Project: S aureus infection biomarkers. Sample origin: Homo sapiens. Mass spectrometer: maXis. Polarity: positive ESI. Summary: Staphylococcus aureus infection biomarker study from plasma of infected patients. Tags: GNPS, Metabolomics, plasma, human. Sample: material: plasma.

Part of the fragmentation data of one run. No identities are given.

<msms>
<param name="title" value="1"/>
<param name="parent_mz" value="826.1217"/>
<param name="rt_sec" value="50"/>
<mz>146.0573 188.0697 189.0722 205.0968 622.0289 623.0316</mz>
<intensity>344 4126 543 935 10000 1188</intensity>
</msms>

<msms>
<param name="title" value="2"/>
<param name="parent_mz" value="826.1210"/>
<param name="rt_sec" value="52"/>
<mz>188.0696 189.0729 205.0959 621.9384 622.0289 623.0319</mz>
<intensity>4709 677 1044 349 10000 1600</intensity>
</msms>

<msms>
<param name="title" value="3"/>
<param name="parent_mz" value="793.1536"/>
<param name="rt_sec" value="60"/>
<mz>137.0950 154.1216 155.1252 172.1325 173.1360</mz>
<intensity>381 2542 482 10000 1030</intensity>
</msms>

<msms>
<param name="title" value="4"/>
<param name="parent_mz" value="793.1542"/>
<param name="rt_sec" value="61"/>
<mz>137.0962 154.1219 172.1326 173.1353</mz>
<intensity>495 3142 10000 1008</intensity>
</msms>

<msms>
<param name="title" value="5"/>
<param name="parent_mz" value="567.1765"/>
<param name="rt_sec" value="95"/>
<mz>160.0290 178.0396 206.0518 210.0436 224.0631 236.0652 257.0565 259.0759 260.0751 277.0844 278.0916 287.1021 295.0959 303.0567 327.0990 344.1263 395.1325 567.1800</mz>
<intensity>484 587 761 610 626 548 332 2993 800 10000 1071 555 848 432 387 997 355 403</intensity>
</msms>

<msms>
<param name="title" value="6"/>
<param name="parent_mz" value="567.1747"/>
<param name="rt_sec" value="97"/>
<mz>97.9925 116.0015 134.0120 160.0237 206.0487 210.0411 236.0599 259.0738 260.0634 277.0425 277.0854 278.0879 279.0857 287.1006 295.0937 303.0643 344.1266 345.1054</mz>
<intensity>474 489 485 500 680 539 573 2776 993 523 10000 1180 546 439 626 619 1081 523</intensity>
</msms>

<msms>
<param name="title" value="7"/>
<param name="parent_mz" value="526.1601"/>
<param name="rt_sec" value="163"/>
<mz>106.0644 128.0503 147.0898 160.0419 174.0572 175.0862 189.0696 201.0646 259.0702 262.0906 264.0970 279.1169 307.1111 308.1154 324.1366 325.1420 333.0925 350.1177</mz>
<intensity>10000 2003 3108 3152 8989 4917 3877 2314 3386 1466 2429 2053 5757 1487 6929 1687 3235 1733</intensity>
</msms>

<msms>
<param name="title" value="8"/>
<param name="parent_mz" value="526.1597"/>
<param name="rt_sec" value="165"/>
<mz>106.0645 128.0524 147.0902 151.0854 160.0426 174.0573 175.0856 189.0685 191.0829 201.0656 259.0697 261.1035 264.0961 279.1144 307.1091 324.1355 333.0877 350.1127</mz>
<intensity>10000 1981 1871 1276 3330 7578 3662 2593 1866 1816 1666 1549 2168 1925 5190 5654 2603 1289</intensity>
</msms>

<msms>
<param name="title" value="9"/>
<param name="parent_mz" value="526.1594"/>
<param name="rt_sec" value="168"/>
<mz>106.0645 128.0516 147.0906 160.0424 173.0697 174.0582 175.0859 189.0682 191.0839 201.0659 259.0693 261.1046 264.0957 279.1155 307.1099 324.1368 333.0890 350.1143</mz>
<intensity>10000 1936 2451 2688 1212 7158 3699 2627 2018 1910 2017 1525 1891 2028 5366 6299 2227 1543</intensity>
</msms>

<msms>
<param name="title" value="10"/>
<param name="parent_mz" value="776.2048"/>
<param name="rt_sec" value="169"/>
<mz>106.0645 143.0804 160.0423 200.0376 201.0653 217.0638 241.0310 248.1396 259.0699 276.1332 277.1340 298.0540 333.0889 334.0938 431.1061 432.1086 441.0888 457.0840</mz>
<intensity>10000 2559 1714 1636 2629 6499 8257 8433 3240 6475 1810 3750 9043 2751 9526 1990 2423 4226</intensity>
</msms>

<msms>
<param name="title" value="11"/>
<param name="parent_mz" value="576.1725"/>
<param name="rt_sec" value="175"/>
<mz>106.0646 160.0419 174.0580 175.0853 216.0641 258.0739 268.1448 294.1194 295.1248 307.1083 315.1425 324.1346 349.1179 372.0972 389.1105 410.2144 411.2182 430.1394</mz>
<intensity>2499 1958 1777 1821 1909 2463 2302 10000 3386 2186 2070 3281 3433 4961 3694 9897 1628 1781</intensity>
</msms>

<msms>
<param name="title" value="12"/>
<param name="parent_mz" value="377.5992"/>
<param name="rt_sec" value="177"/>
<mz>106.0660 114.0377 132.0820 160.0412 161.0452 198.0521 201.0574 216.0642 217.0457 222.0454 225.0998 234.0725 240.0570 241.0456 259.0607 288.1029 349.1215 350.1165</mz>
<intensity>1268 8037 1007 10000 1103 1000 963 4575 2186 963 1115 2581 1243 1862 1224 1281 2206 1281</intensity>
</msms>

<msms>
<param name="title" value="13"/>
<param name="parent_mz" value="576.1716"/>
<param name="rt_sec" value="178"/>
<mz>106.0628 174.0583 183.0279 240.0701 268.1420 285.0741 294.1206 295.1259 298.0777 315.1477 324.1346 349.1161 350.1182 372.1015 373.1486 389.1032 410.2155 411.2233</mz>
<intensity>2693 1809 1285 2435 3354 3455 9897 2490 1224 1409 3279 2559 1279 5645 1565 1470 10000 2361</intensity>
</msms>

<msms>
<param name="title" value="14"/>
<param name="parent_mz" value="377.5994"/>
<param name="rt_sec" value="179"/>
<mz>114.0370 115.0388 115.0853 160.0418 162.0374 183.0444 189.0499 199.0403 201.0563 207.0638 216.0636 217.0469 219.0611 229.0470 234.0790 259.0660 304.0974 349.1196</mz>
<intensity>7622 1541 1212 10000 921 1288 948 992 1168 1091 2203 1157 1245 1129 2605 1842 1064 1387</intensity>
</msms>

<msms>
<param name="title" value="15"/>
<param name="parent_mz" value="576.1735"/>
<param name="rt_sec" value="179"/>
<mz>165.0185 165.0628 191.0777 268.1453 279.1210 285.0748 294.1231 295.1274 324.1392 349.1179 372.0997 373.0952 382.2154 410.1699 410.2209 411.2237 460.1978 461.1143</mz>
<intensity>1098 999 959 2388 853 1065 10000 2500 1091 1422 4783 1098 1065 1045 6411 2084 1118 1263</intensity>
</msms>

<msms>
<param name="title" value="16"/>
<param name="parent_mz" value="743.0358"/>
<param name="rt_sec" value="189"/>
<mz>121.0234 126.0545 138.0571 144.0641 167.0367 168.0659 179.0400 184.0614 186.0762 196.0571 204.0894 215.0558 226.1555 232.0847 242.1506 274.0925 292.1022 611.3898</mz>
<intensity>1061 1515 2505 1725 2620 2250 1163 1131 6191 1246 3125 1118 1412 1074 1776 10000 2166 1725</intensity>
</msms>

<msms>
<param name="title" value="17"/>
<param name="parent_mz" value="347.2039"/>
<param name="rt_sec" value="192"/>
<mz>109.1027 110.0714 114.0370 115.0405 149.0682 160.0447 183.1042 197.1052 224.1062 239.0977 239.1184 240.1118 254.1169 255.1185 274.1284 285.1584 345.1888 347.2063</mz>
<intensity>277 369 742 286 320 978 358 280 297 646 779 381 1530 695 280 361 718 10000</intensity>
</msms>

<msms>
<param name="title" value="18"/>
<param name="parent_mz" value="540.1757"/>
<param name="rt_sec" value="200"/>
<mz>106.0647 160.0423 173.0704 178.0861 200.0369 201.0657 206.0797 213.0652 220.1071 223.1076 232.0627 233.0900 249.0898 259.0712 264.0966 287.0853 333.0896 334.0934</mz>
<intensity>9048 4995 2125 4094 2573 5508 3074 2062 1392 2473 1392 1360 2009 5806 3569 1715 10000 1898</intensity>
</msms>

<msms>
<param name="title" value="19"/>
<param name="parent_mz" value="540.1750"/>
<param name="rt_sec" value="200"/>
<mz>106.0645 160.0417 173.0696 178.0855 200.0365 201.0648 206.0809 213.0646 217.0639 223.1073 232.0634 233.0922 241.0601 249.0892 259.0703 264.0963 333.0889 334.0921</mz>
<intensity>10000 5122 2361 4060 2207 5103 2639 2227 1177 2010 1164 1211 1445 1647 5625 3020 8647 1613</intensity>
</msms>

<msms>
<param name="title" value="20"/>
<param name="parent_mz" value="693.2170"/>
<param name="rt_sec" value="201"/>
<mz>132.0439 143.0802 175.0715 183.0775 205.0431 227.0486 269.0636 277.0277 299.0672 348.1008 461.1119 462.1162 503.1235 507.1557 533.1334 551.1453 552.1549 553.1495</mz>
<intensity>798 990 1846 751 1116 5532 847 1650 1231 842 8071 2405 2218 748 1897 10000 1544 927</intensity>
</msms>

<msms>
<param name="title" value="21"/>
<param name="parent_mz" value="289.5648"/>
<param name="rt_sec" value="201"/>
<mz>87.0262 106.0649 114.0368 125.0013 142.0345 160.0416 161.0260 171.0069 174.0243 179.0317 180.0286 189.0174 190.0164 196.0284 208.0271 215.0796 252.0235 265.0455</mz>
<intensity>1322 4302 10000 1744 1792 6025 4497 1221 1228 4658 1343 1383 1504 1309 1577 1437 1276 2214</intensity>
</msms>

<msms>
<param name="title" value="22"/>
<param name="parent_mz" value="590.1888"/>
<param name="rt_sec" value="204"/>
<mz>106.0649 165.0628 210.0537 270.1205 271.0698 279.0652 298.0775 315.1411 333.0887 349.1196 352.1252 353.1280 387.1641 403.1244 430.1034 431.1068 468.2200 469.2218</mz>
<intensity>1799 1001 949 1676 2019 936 1041 1813 1509 1273 10000 2018 2156 1171 8203 2233 5757 1736</intensity>
</msms>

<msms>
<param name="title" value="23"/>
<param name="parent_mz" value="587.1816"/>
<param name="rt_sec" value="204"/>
<mz>106.0645 160.0415 178.0854 216.0650 248.1376 270.1210 271.0705 315.1418 333.0878 349.1167 352.1259 365.1158 382.1391 387.1619 389.1118 403.1273 430.1025 468.2198</mz>
<intensity>5586 2634 1992 2500 2217 1919 2275 2031 4285 2969 10000 2209 1934 2258 2710 2981 8555 6377</intensity>
</msms>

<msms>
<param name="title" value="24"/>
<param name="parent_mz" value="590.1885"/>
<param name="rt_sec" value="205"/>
<mz>106.0648 165.0631 210.0555 270.1219 271.0680 277.0938 298.0764 315.1423 326.1462 333.0891 352.1262 353.1281 387.1625 430.1050 431.1064 436.1883 468.2214 469.2247</mz>
<intensity>1653 1002 1012 2500 2637 858 957 2020 1078 1318 10000 2000 2305 7344 2117 1077 5132 1417</intensity>
</msms>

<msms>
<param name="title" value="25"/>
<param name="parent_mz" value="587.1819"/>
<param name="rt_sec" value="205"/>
<mz>106.0650 160.0418 201.0652 206.0813 216.0646 248.1410 270.1214 271.0662 279.0632 315.1419 333.0909 349.1209 352.1262 387.1651 389.1116 403.1256 430.1033 468.2189</mz>
<intensity>3010 2003 1338 1265 1400 1400 1243 2056 1731 3052 2286 1846 10000 2688 1288 2773 9731 4470</intensity>
</msms>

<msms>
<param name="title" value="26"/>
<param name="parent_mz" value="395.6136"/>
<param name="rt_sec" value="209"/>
<mz>106.0658 114.0361 120.0133 129.1011 130.0507 141.0649 151.9837 158.0806 159.0764 160.0424 173.0702 173.0908 177.0297 201.0706 201.0856 213.0667 241.0316 259.0691</mz>
<intensity>6958 3279 1393 3071 2961 1569 2065 5483 5215 10000 2585 1552 1661 2273 2937 1422 1727 1947</intensity>
</msms>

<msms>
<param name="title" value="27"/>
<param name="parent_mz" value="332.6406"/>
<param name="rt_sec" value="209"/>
<mz>84.0809 114.0369 115.0489 118.0641 130.0856 132.0439 143.0808 144.0829 146.0613 147.1124 160.0423 161.0417 161.0688 173.0693 201.0645 207.0775 213.0652 259.0693</mz>
<intensity>1949 2744 1874 840 997 1289 10000 817 531 531 3208 429 516 651 781 440 836 675</intensity>
</msms>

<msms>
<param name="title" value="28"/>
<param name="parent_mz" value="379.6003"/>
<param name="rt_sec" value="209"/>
<mz>114.0352 115.0499 118.0646 120.0114 132.0429 143.0808 151.9831 160.0429 173.0708 201.0646 207.0771 213.0669 241.0325 259.0695 274.0653 320.0709 336.0637 338.0776</mz>
<intensity>2512 1906 671 978 1936 10000 1564 4041 1017 960 646 906 744 1210 1099 865 837 609</intensity>
</msms>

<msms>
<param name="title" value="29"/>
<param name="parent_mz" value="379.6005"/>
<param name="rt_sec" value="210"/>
<mz>114.0366 115.0494 120.0105 122.0268 132.0437 143.0806 144.0839 151.9826 160.0418 161.0701 173.0698 201.0643 207.0760 213.0658 241.0301 259.0701 274.0634 336.0647</mz>
<intensity>2365 1752 918 834 1689 10000 579 1595 3528 728 719 964 618 844 820 667 1019 612</intensity>
</msms>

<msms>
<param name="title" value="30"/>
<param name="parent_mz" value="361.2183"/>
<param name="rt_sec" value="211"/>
<mz>133.0846 143.0786 163.0228 181.0403 183.0790 196.0879 207.0524 218.0976 233.0690 251.0807 255.0699 277.0927 278.0987 303.1125 321.1167 337.1689 359.1806 361.2187</mz>
<intensity>371 585 247 434 261 277 1237 253 567 1062 294 709 446 363 245 243 889 10000</intensity>
</msms>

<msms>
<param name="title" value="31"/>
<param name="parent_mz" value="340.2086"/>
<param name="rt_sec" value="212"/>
<mz>133.0814 136.0757 140.0483 143.0761 164.0378 164.0704 167.0697 191.0234 205.0313 232.0321 233.0358 258.0290 259.0257 260.0311 261.0298 263.0170 288.0239 289.0285</mz>
<intensity>471 575 471 462 453 1309 489 747 444 3025 566 534 426 10000 1893 548 6250 2288</intensity>
</msms>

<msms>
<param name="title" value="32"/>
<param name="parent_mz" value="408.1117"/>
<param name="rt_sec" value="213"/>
<mz>114.0381 115.0501 118.0656 131.9914 132.0450 143.0800 144.0820 158.0591 160.0422 161.0708 177.0322 177.9977 201.0650 217.0605 218.0295 259.0706 274.0652 334.0884</mz>
<intensity>1311 2256 660 568 1483 10000 718 652 4177 1086 2030 1516 639 643 815 572 1107 589</intensity>
</msms>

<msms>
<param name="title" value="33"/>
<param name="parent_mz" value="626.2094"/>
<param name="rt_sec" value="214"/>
<mz>106.0645 160.0427 236.0914 264.0883 281.1124 333.0861 393.9703 456.9917 475.9964 477.9940 479.0054 540.0093 541.0127 542.0106 559.0160 622.0344 623.0320 624.0348</mz>
<intensity>1091 527 325 455 424 500 358 337 313 326 513 707 1963 396 645 746 10000 3450</intensity>
</msms>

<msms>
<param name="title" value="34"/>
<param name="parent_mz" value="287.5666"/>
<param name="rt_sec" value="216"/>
<mz>114.0383 115.0527 117.0538 130.0677 132.0815 143.0817 160.0385 181.0267 189.0196 199.0383 200.0436 201.0151 207.0648 217.0481 218.0511 219.0657 235.0597 260.0543</mz>
<intensity>850 881 669 399 1887 1505 707 1403 376 4180 397 412 1137 10000 520 540 659 403</intensity>
</msms>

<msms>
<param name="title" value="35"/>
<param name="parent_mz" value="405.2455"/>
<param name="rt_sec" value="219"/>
<mz>114.0361 133.0867 159.0751 160.0418 207.0502 210.1812 211.0427 217.0491 218.0933 233.0705 251.0807 259.0729 277.0973 306.1506 381.6849 403.2126 403.7151 405.2449</mz>
<intensity>265 360 233 272 607 202 201 296 204 391 736 218 418 229 224 957 204 10000</intensity>
</msms>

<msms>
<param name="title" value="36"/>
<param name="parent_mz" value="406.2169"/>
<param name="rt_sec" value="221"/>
<mz>95.0066 114.0335 118.0864 126.0384 177.1058 193.0715 207.0437 226.0437 241.0682</mz>
<intensity>6826 7315 10000 8207 6581 6826 6259 9593 6826</intensity>
</msms>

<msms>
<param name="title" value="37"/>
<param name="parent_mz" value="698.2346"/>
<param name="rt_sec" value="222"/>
<mz>132.0439 143.0810 144.0842 160.0419 201.0650 217.0622 259.0710 274.1179 287.0844 333.0893 334.0918 350.1159 361.1049 376.0954 377.0981 379.1119 538.1492 539.1521</mz>
<intensity>933 10000 592 6655 1708 691 2061 1278 661 8032 1442 594 490 4314 981 594 2399 656</intensity>
</msms>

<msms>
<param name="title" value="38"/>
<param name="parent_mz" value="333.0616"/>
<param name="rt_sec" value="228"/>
<mz>182.0949 198.0794 210.0907 212.0974 213.1011 214.1053 225.0655 226.0734 227.0731 227.1181 229.0955 240.0847 241.0972 242.1000 255.1120 256.1141 283.1071 333.0610</mz>
<intensity>474 1201 992 948 3508 493 839 4429 679 2072 1527 2460 10000 2056 2917 643 2952 1787</intensity>
</msms>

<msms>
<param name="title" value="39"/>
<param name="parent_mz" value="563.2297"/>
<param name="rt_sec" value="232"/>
<mz>114.0371 143.0813 144.0853 145.0753 160.0410 162.0428 191.1169 199.0205 201.0668 217.0338 219.1130 259.0717 262.1191 313.2160 331.2299 333.0858 389.2318 390.2329</mz>
<intensity>1300 10000 986 790 5024 724 3198 1238 832 951 2666 1848 1146 1925 660 679 7222 1442</intensity>
</msms>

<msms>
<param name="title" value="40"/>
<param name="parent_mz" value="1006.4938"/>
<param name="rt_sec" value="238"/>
<mz>110.0734 155.0823 263.1386 264.1444 367.2338 368.2365 395.2310 400.2034 409.2059 418.2021 446.2007 464.2122 549.3000 563.2847 731.8369 808.8738 809.3823 1006.4941</mz>
<intensity>1543 1671 10000 2249 3755 1372 2910 2163 1523 1074 1209 3503 1531 2520 1136 2988 2375 5723</intensity>
</msms>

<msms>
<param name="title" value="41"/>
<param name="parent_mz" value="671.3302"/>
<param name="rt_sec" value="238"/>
<mz>86.0984 110.0711 127.0886 136.0814 143.1189 155.0808 185.0911 197.1300 213.0860 225.1201 263.1392 264.1369 310.1401 367.1591 367.2271 464.2144 493.2256 655.2664</mz>
<intensity>1221 4021 1550 1257 1121 3999 1443 1678 2522 1628 10000 1636 2335 1486 1571 1171 1385 1664</intensity>
</msms>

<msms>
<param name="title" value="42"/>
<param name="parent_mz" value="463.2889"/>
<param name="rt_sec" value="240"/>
<mz>112.0733 137.0583 171.0458 175.0723 203.0697 204.0700 288.1581 289.1649 290.1729 461.2721 463.2869</mz>
<intensity>321 1514 305 419 9873 1133 8711 1060 804 544 10000</intensity>
</msms>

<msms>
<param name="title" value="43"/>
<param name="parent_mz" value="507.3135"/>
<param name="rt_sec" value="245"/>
<mz>133.1011 135.1152 141.0168 145.0984 159.1161 175.1501 180.1051 215.1411 237.1596 255.2144 271.1071 279.2090 297.2198 315.2264 333.2405 505.2912 505.3138 507.3146</mz>
<intensity>469 345 566 472 284 390 329 307 479 352 749 937 1267 307 502 598 699 10000</intensity>
</msms>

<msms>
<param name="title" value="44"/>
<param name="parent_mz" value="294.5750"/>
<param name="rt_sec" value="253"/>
<mz>114.0364 115.0493 130.0649 143.0805 160.0438 173.0726 178.0859 181.0273 189.0142 190.0206 199.0386 207.0617 208.0321 217.0483 218.0503 226.0368 235.0614 246.0378</mz>
<intensity>1473 1035 920 3357 514 775 465 1422 649 390 4021 371 446 10000 439 913 1010 455</intensity>
</msms>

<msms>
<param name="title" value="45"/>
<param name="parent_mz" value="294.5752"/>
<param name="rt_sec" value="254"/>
<mz>91.0565 114.0354 115.0496 118.0675 130.0639 143.0810 144.0848 160.0436 162.0413 173.0692 181.0229 199.0384 208.0320 217.0030 217.0473 231.0144 235.0576 260.0499</mz>
<intensity>763 1122 1836 1086 1190 5913 732 1177 1055 1013 1520 7583 775 732 10000 848 2196 726</intensity>
</msms>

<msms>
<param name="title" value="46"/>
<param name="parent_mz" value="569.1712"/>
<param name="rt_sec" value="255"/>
<mz>106.0654 143.0796 160.0426 162.0547 165.0621 171.0587 178.0824 199.0437 201.0663 217.0472 259.0731 296.0740 312.0877 333.0913 338.0616 341.1124 352.1252 430.1038</mz>
<intensity>1385 4924 5156 1383 7437 1366 1602 1359 1212 2375 1061 1202 2130 1637 1316 1737 10000 7188</intensity>
</msms>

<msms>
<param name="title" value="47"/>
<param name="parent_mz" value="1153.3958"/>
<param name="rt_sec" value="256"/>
<mz>165.0635 373.1468 445.1676 526.2251 527.2302 528.2271 560.2042 604.2056 605.2070 606.2118</mz>
<intensity>422 370 875 3381 1074 307 400 10000 2810 919</intensity>
</msms>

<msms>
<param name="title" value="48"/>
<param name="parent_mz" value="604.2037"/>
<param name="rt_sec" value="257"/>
<mz>165.0625 197.0882 223.0676 240.0950 245.0918 326.1459 328.1246 329.1308 352.1274 356.1196 373.1470 374.1514 445.1692 446.1657 494.2005 526.2260 527.2302 604.2082</mz>
<intensity>928 991 2290 531 495 1006 3086 567 620 634 2966 671 4045 820 2240 10000 2827 1378</intensity>
</msms>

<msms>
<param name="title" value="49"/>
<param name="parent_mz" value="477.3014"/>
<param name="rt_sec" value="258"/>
<mz>82.0739 129.0445 169.0641 183.0834 187.0767 201.0862 215.0677 237.0199 300.1548 302.1757 304.1894 305.2000 339.2358 358.0795 388.1729 475.2869 477.3028</mz>
<intensity>500 403 930 424 669 536 1261 495 551 638 1818 454 511 403 465 955 10000</intensity>
</msms>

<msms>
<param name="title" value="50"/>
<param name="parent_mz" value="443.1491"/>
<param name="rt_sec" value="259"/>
<mz>101.0606 106.0643 114.0388 115.0520 128.0544 132.0848 143.0811 144.0846 147.0924 157.0712 164.0683 174.0577 177.0679 220.0792 227.1172 261.1075 271.1233 304.1134</mz>
<intensity>709 1078 688 1293 1086 446 10000 1098 509 712 597 1750 1066 593 398 414 486 1266</intensity>
</msms>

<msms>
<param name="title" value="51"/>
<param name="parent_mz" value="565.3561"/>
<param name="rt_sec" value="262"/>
<mz>106.0664 114.0363 116.0757 143.0793 159.0766 160.0432 165.0579 174.0547 178.0952 201.0949 206.0784 215.1033 217.0617 223.1032 259.0856 287.0851 333.0740 565.3545</mz>
<intensity>1071 239 264 304 219 895 210 212 309 226 235 259 271 286 352 221 226 10000</intensity>
</msms>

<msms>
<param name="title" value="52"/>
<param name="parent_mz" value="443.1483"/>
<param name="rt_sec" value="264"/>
<mz>72.9948 106.0663 115.0496 128.0548 143.0800 144.0889 146.0586 160.0402 174.0564 175.0836 177.0753 201.0571 220.0721 227.1139 247.0985 261.1066 287.1459 304.1093</mz>
<intensity>539 1597 1428 742 10000 707 770 966 1036 637 1036 784 672 2185 581 778 581 714</intensity>
</msms>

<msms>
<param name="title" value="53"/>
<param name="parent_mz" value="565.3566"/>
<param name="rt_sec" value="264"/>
<mz>101.0771 106.0641 114.0371 115.0861 143.0803 144.0698 160.0379 169.0945 174.0512 187.0656 201.0683 215.0999 247.0642 333.0923 355.2510 423.2440 563.3431 565.3549</mz>
<intensity>283 1342 341 410 562 290 1345 283 334 283 338 421 293 769 296 393 828 10000</intensity>
</msms>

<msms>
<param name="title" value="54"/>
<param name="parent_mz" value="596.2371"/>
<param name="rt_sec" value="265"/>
<mz>106.0647 115.0856 144.0658 160.0424 172.0965 178.0860 189.1235 201.0655 206.0802 215.1019 223.1072 233.0945 249.0904 259.0710 320.1595 333.0889 365.1130 382.1397</mz>
<intensity>10000 1455 1458 2379 2190 2003 1317 2225 1699 5518 1997 1016 1173 1853 1768 4048 1170 1289</intensity>
</msms>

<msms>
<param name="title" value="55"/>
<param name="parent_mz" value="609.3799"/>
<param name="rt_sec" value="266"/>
<mz>124.0736 180.1002 181.1050 182.0816 273.1591 301.1567 303.1699 304.1633 357.1805 358.1862 359.1936 415.3070 482.2692 483.2608 484.2555 486.2549 607.3550 609.3793</mz>
<intensity>616 9204 1283 670 486 832 3291 384 2346 5132 1539 397 609 692 508 448 1019 10000</intensity>
</msms>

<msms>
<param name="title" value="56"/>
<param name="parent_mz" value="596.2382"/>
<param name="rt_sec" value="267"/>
<mz>106.0646 115.0853 159.0765 160.0414 172.0968 173.0699 178.0855 189.1227 201.0664 206.0798 215.1024 217.0636 223.1061 259.0709 320.1596 333.0891 334.0938 382.1434</mz>
<intensity>10000 1252 969 1910 2012 917 2637 1163 2164 1860 5044 886 1603 2054 1420 4663 889 953</intensity>
</msms>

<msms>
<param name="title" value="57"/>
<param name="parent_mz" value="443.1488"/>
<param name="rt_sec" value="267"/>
<mz>106.0639 114.0366 115.0500 128.0520 132.0439 143.0808 144.0810 160.0408 173.0703 174.0554 177.0718 218.0270 227.1191 247.0970 261.1052 304.1118 305.1173</mz>
<intensity>745 580 1747 668 416 10000 1292 371 547 840 1016 340 362 302 533 1785 421</intensity>
</msms>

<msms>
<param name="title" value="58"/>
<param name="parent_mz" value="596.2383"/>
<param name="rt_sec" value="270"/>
<mz>106.0646 115.0860 158.0800 159.0751 160.0420 172.0962 173.0702 178.0850 189.1231 201.0656 206.0806 215.1017 217.0630 223.1066 259.0699 320.1610 333.0890 334.0924</mz>
<intensity>10000 961 914 986 2625 1473 969 1705 1059 2766 1331 4568 966 1412 2549 1289 4653 1138</intensity>
</msms>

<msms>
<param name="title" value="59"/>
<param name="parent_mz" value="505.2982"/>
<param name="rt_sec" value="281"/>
<mz>148.0035 162.1163 215.1133 258.0636 387.2355 445.2722 446.2817 505.2958</mz>
<intensity>500 991 360 383 467 3071 663 10000</intensity>
</msms>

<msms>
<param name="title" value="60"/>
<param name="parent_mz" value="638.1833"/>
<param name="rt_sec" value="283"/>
<mz>114.0362 132.0437 143.0807 144.0844 160.0424 177.9996 241.0284 259.0715 287.0866 320.0700 333.0897 336.0647 338.0791 411.0765 457.0824 458.0815 461.3209 462.3263</mz>
<intensity>1388 1209 10000 704 5903 937 834 686 831 1108 2471 1879 3499 801 3201 795 5952 1188</intensity>
</msms>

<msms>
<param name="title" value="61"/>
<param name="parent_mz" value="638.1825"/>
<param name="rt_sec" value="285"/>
<mz>114.0348 115.0493 143.0805 160.0413 201.0637 241.0328 259.0695 320.0723 333.0917 334.0964 336.0619 338.0791 376.0974 411.0816 457.0811 461.3219 462.3316 479.3335</mz>
<intensity>1234 852 10000 5449 726 941 1257 751 1124 609 2438 2979 803 1050 2422 5825 2036 649</intensity>
</msms>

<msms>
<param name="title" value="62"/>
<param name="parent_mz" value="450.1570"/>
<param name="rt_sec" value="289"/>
<mz>106.0649 115.0499 128.0537 143.0806 144.0844 146.0563 160.0417 173.0715 177.0720 201.0639 213.0647 259.0723 261.1034 304.1101 333.0829</mz>
<intensity>762 1537 340 10000 873 369 452 565 706 493 355 594 511 1196 349</intensity>
</msms>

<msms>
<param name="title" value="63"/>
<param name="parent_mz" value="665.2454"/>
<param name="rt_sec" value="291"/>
<mz>187.0827 188.0695 232.0887 233.0623 233.0889 255.1114 315.0978 315.1318 316.1391 317.1053 333.1060 425.1260 443.1389 511.1996 512.1884 528.1987 529.2090 622.0359</mz>
<intensity>1251 4441 1354 1143 3862 1227 10000 6963 1649 1414 2340 1516 3489 2991 1035 1853 2991 993</intensity>
</msms>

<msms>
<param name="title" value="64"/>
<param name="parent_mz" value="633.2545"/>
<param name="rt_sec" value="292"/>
<mz>138.0559 190.0595 227.1216 246.9741 273.1298 282.1282 297.1180 299.1393 300.1440 301.1461 317.1136 326.1250 333.1484 345.1429 427.1506 428.1510 429.1658 615.2512</mz>
<intensity>592 745 643 717 643 632 835 10000 2695 1196 953 1179 660 665 1179 795 835 688</intensity>
</msms>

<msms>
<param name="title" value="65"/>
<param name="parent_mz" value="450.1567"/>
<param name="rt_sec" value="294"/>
<mz>106.0645 115.0502 128.0518 143.0809 144.0833 160.0427 173.0697 177.0725 178.0855 200.0380 201.0650 213.0655 259.0686 261.1045 304.1101 333.0880</mz>
<intensity>656 1036 429 10000 608 542 504 559 352 397 441 490 424 512 1109 483</intensity>
</msms>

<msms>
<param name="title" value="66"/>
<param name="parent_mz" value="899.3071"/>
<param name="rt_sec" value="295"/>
<mz>143.0795 159.0564 218.0911 223.1039 249.0893 261.1028 304.1116 333.0914 334.0921 349.1320 437.1641 438.1657 439.1678 446.1873 465.1607 554.2041 681.2147 713.2405</mz>
<intensity>2140 1042 970 1196 2275 1711 5459 5854 1445 6016 10000 2913 1054 1750 3518 2336 1986 2196</intensity>
</msms>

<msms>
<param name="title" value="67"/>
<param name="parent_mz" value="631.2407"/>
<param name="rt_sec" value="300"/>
<mz>101.0732 114.0369 133.0834 180.1011 227.0823 241.0957 242.1023 253.1265 269.0918 299.1401 315.1360 345.0983 345.1434 346.1433 347.1446 381.3167 382.3147 456.3663</mz>
<intensity>821 787 775 1125 1880 1700 668 688 814 1847 933 1310 10000 3447 721 2712 754 1033</intensity>
</msms>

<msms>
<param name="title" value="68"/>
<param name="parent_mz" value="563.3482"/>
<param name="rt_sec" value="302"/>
<mz>143.0763 313.1901 314.1994 326.1210 328.1311 359.1273 439.2884 503.3190 563.3432</mz>
<intensity>658 2791 2391 690 601 803 734 1157 10000</intensity>
</msms>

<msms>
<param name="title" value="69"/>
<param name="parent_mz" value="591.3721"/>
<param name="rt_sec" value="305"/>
<mz>136.0758 162.0511 184.0736 186.0746 187.0857 242.1032 243.1210 255.1147 268.9578 284.1149 285.1206 287.0998 288.1042 301.1205 302.1205 414.0325 549.3180 591.3727</mz>
<intensity>757 1072 603 565 737 496 651 737 677 667 1238 950 747 603 427 512 544 10000</intensity>
</msms>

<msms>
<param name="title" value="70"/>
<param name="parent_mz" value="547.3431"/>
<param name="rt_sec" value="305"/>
<mz>132.0400 143.0824 160.0405 184.0666 201.0612 259.0805 274.1259 305.0893 333.0878 412.0639 486.2624 547.3445</mz>
<intensity>457 2053 848 1223 546 771 546 1021 617 499 481 10000</intensity>
</msms>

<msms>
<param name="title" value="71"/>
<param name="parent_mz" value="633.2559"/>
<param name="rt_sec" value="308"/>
<mz>190.0831 241.0910 255.1143 256.0932 283.1084 284.1112 285.1277 287.1295 299.1372 300.1383 301.1189 302.1219 303.1336 315.1331 317.1148 425.1409 443.1467 633.2545</mz>
<intensity>603 1006 3477 689 5063 829 1058 652 10000 1958 7056 1394 1039 1989 2308 1013 637 3950</intensity>
</msms>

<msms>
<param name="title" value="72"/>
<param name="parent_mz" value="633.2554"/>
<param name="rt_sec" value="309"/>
<mz>207.1093 241.0956 255.1120 256.1074 283.1023 284.1080 299.1380 300.1391 301.1164 302.1211 315.1349 317.1107 318.1232 383.1576 425.1328 427.1500 443.1477 633.2538</mz>
<intensity>634 1298 2773 850 3132 1277 10000 2014 6411 1981 1539 886 644 797 584 571 889 2637</intensity>
</msms>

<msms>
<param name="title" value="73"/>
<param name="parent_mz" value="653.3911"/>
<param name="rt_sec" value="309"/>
<mz>177.0949 194.1178 195.1157 236.1270 237.1338 274.2155 299.1347 300.1324 301.1162 305.1440 361.2112 362.2165 407.3297 475.3256 596.3466 651.4181</mz>
<intensity>317 1276 347 10000 932 440 347 425 380 317 1693 537 462 377 350 966</intensity>
</msms>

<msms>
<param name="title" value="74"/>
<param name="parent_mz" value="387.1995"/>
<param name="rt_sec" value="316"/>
<mz>121.0644 123.0798 125.0205 141.0537 147.0433 149.0603 150.0640 151.0757 165.0547 167.0699 169.0478 169.0874 177.0504 193.0473 195.0647 221.0436 223.0608 239.0539</mz>
<intensity>3069 2007 1990 1384 2274 7466 1028 2644 1207 5957 3101 1399 990 5298 10000 5098 4099 1274</intensity>
</msms>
